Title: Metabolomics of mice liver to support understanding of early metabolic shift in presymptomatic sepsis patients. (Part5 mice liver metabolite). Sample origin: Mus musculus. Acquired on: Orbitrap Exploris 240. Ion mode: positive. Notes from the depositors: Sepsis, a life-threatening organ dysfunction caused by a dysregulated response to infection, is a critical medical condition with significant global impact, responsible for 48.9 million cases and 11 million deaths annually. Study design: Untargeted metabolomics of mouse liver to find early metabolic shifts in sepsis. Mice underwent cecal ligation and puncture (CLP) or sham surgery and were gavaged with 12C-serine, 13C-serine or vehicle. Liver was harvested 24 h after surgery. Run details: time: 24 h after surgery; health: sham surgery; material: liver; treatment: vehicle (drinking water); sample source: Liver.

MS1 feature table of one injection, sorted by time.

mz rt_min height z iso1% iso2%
627.175 5.09 1.6e6 1 26 12
223.118 5.09 1.0e6 1 12 -
681.094 5.09 2.5e5 - - -
199.144 5.09 2.2e5 - - -
411.235 5.10 1.9e6 1 19 -
269.113 5.10 3.9e5 - - -
359.265 5.10 2.9e5 - - -
222.079 5.10 2.8e5 - - -
374.240 5.10 2.1e5 - - -
326.182 5.11 1.4e6 1 14 -
284.099 5.11 4.0e5 - - -
152.057 5.11 3.3e5 - - -
331.234 5.11 2.6e5 - - -
435.740 5.11 2.4e5 - - -
189.123 5.12 1.6e6 1 9 -
401.214 5.12 6.2e5 1 17 -
254.647 5.12 5.3e5 2 22 -
331.198 5.12 5.1e5 - - -
271.075 5.12 4.3e5 1 11 -
225.121 5.12 3.6e5 - - -
332.182 5.12 2.9e5 1 22 -
302.135 5.12 2.7e5 - - -
471.220 5.12 2.3e5 - - -
284.124 5.12 2.1e5 - - -
442.277 5.13 5.5e5 1 19 -
363.170 5.13 4.4e5 - - -
430.230 5.13 3.4e5 - - -
207.080 5.13 2.7e5 - - -
151.096 5.15 1.8e6 1 7 -
280.129 5.15 6.9e5 - - -
89.060 5.15 6.2e5 - - -
246.145 5.15 5.6e5 - - -
385.730 5.15 2.8e5 2 36 -
317.218 5.15 2.6e5 - - -
387.271 5.15 2.6e5 - - -
409.219 5.15 2.3e5 - - -
496.927 5.15 2.3e5 3 67 -
173.078 5.15 1.8e5 - - -
69.045 5.16 4.8e5 - - -
296.124 5.16 3.8e5 - - -
458.297 5.16 2.9e5 - - -
265.182 5.16 2.8e5 - - -
241.118 5.16 2.6e5 - - -
318.166 5.16 2.1e5 - - -
240.134 5.16 1.9e5 - - -
330.201 5.17 2.8e5 - - -
499.288 5.18 1.3e6 1 25 -
292.169 5.18 1.2e6 1 11 -
90.055 5.18 6.3e5 - - -
166.050 5.18 5.2e5 - - -
114.055 5.18 3.9e5 - - -
276.155 5.18 3.8e5 - - -
371.685 5.18 2.7e5 - - -
236.128 5.18 2.6e5 1 16 -
203.103 5.18 2.6e5 - - -
215.660 5.18 2.2e5 - - -
298.137 5.18 2.1e5 - - -
253.118 5.19 1.1e6 1 13 -
595.783 5.19 4.7e5 2 66 -
243.183 5.19 4.2e5 2 23 -
334.690 5.19 3.5e5 - - -
430.277 5.19 3.1e5 - - -
485.359 5.19 2.0e5 - - -
271.092 5.19 2.0e5 - - -
359.240 5.20 1.8e6 1 15 6
400.201 5.20 1.4e6 2 40 -
535.218 5.20 7.0e5 1 25 -
301.703 5.20 3.1e5 - - -
99.044 5.20 2.5e5 - - -
566.302 5.20 2.3e5 - - -
388.219 5.20 2.1e5 - - -
308.158 5.20 1.9e5 - - -
539.941 5.20 1.8e5 3 65 -
799.394 5.20 1.8e5 - - -
411.192 5.20 1.8e5 - - -
117.959 5.22 7.9e5 - - -
244.191 5.22 4.0e5 - - -
208.133 5.23 1.1e6 1 12 -
392.264 5.23 7.2e5 2 34 -
644.300 5.23 3.3e5 - - -
331.234 5.23 3.1e5 - - -
293.113 5.23 3.0e5 - - -
292.129 5.23 2.8e5 - - -
411.690 5.23 2.7e5 2 35 -
351.203 5.23 2.7e5 - - -
72.081 5.24 1.6e6 - - -
211.105 5.24 1.2e6 - - -
510.770 5.24 3.7e5 2 54 -
289.048 5.24 2.4e5 - - -
265.085 5.24 2.3e5 - - -
567.589 5.25 5.5e5 3 71 -
556.944 5.25 4.2e5 3 68 -
272.190 5.25 2.4e5 - - -
447.242 5.25 2.2e5 2 45 -
850.882 5.25 1.8e5 2 68 -
544.320 5.25 1.8e5 - - -
553.298 5.26 5.1e5 - - -
283.129 5.26 3.8e5 - - -
415.719 5.26 3.4e5 2 42 -
241.116 5.26 2.8e5 - - -
171.113 5.26 2.8e5 - - -
120.066 5.26 2.8e5 - - -
432.209 5.26 2.3e5 - - -
324.192 5.26 1.8e5 - - -
260.160 5.27 7.4e5 - - -
432.257 5.27 6.5e5 - - -
282.142 5.27 3.2e5 - - -
283.176 5.27 3.0e5 - - -
165.031 5.27 2.2e5 - - -
538.269 5.27 2.0e5 - - -
540.179 5.27 1.9e5 - - -
551.312 5.28 5.3e5 2 56 -
245.100 5.28 4.7e5 - - -
260.197 5.28 4.1e5 - - -
455.748 5.28 3.3e5 2 48 -
413.138 5.28 2.1e5 - - -
462.220 5.28 2.1e5 - - -
758.343 5.28 1.9e5 - - -
867.437 5.29 7.3e5 2 82 -
346.197 5.29 6.6e5 - - -
333.192 5.29 4.4e5 - - -
596.600 5.29 3.5e5 3 60 -
120.081 5.29 2.8e5 - - -
431.225 5.29 2.3e5 - - -
585.955 5.29 2.1e5 3 94 -
392.203 5.31 6.7e5 3 56 -
132.102 5.31 5.8e5 - - -
557.968 5.31 4.4e5 3 85 -
229.663 5.31 4.0e5 - - -
533.235 5.31 3.8e5 - - -
387.272 5.31 3.3e5 - - -
587.800 5.31 2.4e5 2 59 -
544.345 5.31 2.1e5 - - -
295.674 5.31 1.9e5 - - -
118.086 5.32 1.0e6 - - -
320.175 5.32 9.9e5 - - -
245.150 5.32 7.9e5 2 27 -
239.137 5.32 6.4e5 - - -
488.283 5.32 5.6e5 1 42 -
402.246 5.32 5.5e5 1 19 -
433.302 5.32 4.2e5 - - -
554.289 5.32 3.8e5 3 82 -
515.282 5.32 2.5e5 3 80 -
192.138 5.33 9.1e5 1 14 -
117.959 5.33 7.2e5 - - -
480.282 5.33 7.2e5 - - -
277.164 5.33 5.2e5 2 21 -
302.196 5.33 3.9e5 - - -
430.277 5.33 3.9e5 - - -
288.203 5.33 2.7e5 - - -
262.165 5.33 2.7e5 - - -
468.253 5.33 2.6e5 - - -
586.830 5.33 2.1e5 2 59 -
519.187 5.33 2.0e5 - - -
115.039 5.33 1.8e5 - - -
591.141 5.34 1.7e6 1 25 -
569.159 5.34 1.4e6 - - -
323.039 5.34 1.4e6 1 9 6
385.256 5.34 1.2e6 1 20 -
133.050 5.34 7.6e5 - - -
297.108 5.34 6.4e5 1 18 -
637.354 5.34 5.6e5 2 75 -
136.014 5.34 3.5e5 - - -
300.701 5.34 3.4e5 - - -
154.025 5.34 3.3e5 - - -
499.215 5.34 2.7e5 - - -
154.038 5.34 2.4e5 - - -
385.008 5.34 2.4e5 - - -
417.198 5.34 2.4e5 - - -
244.171 5.34 2.0e5 - - -
408.224 5.34 1.9e5 - - -
292.133 5.34 1.8e5 - - -
201.123 5.35 6.6e5 - - -
723.415 5.35 4.4e5 1 36 -
331.204 5.35 3.9e5 2 36 -
311.124 5.35 3.4e5 - - -
235.658 5.35 3.4e5 - - -
293.113 5.35 3.0e5 - - -
583.299 5.35 2.4e5 3 107 -
316.126 5.35 1.8e5 - - -
441.251 5.36 1.3e6 2 48 -
352.198 5.36 1.3e6 1 17 -
279.134 5.36 1.0e6 1 16 -
391.711 5.36 5.8e5 2 42 -
477.257 5.36 4.8e5 - - -
389.170 5.36 3.8e5 - - -
425.238 5.36 3.7e5 3 44 -
388.667 5.36 2.0e5 - - -
239.132 5.37 6.7e5 2 24 -
276.181 5.37 6.3e5 - - -
373.219 5.37 3.0e5 - - -
250.144 5.37 2.8e5 1 15 -
421.193 5.37 2.0e5 - - -
303.145 5.38 8.3e5 1 16 -
247.129 5.38 5.3e5 - - -
332.170 5.38 4.8e5 - - -
596.304 5.38 3.7e5 - - -
298.656 5.38 3.4e5 - - -
403.219 5.38 3.2e5 2 43 -
150.055 5.38 3.0e5 - - -
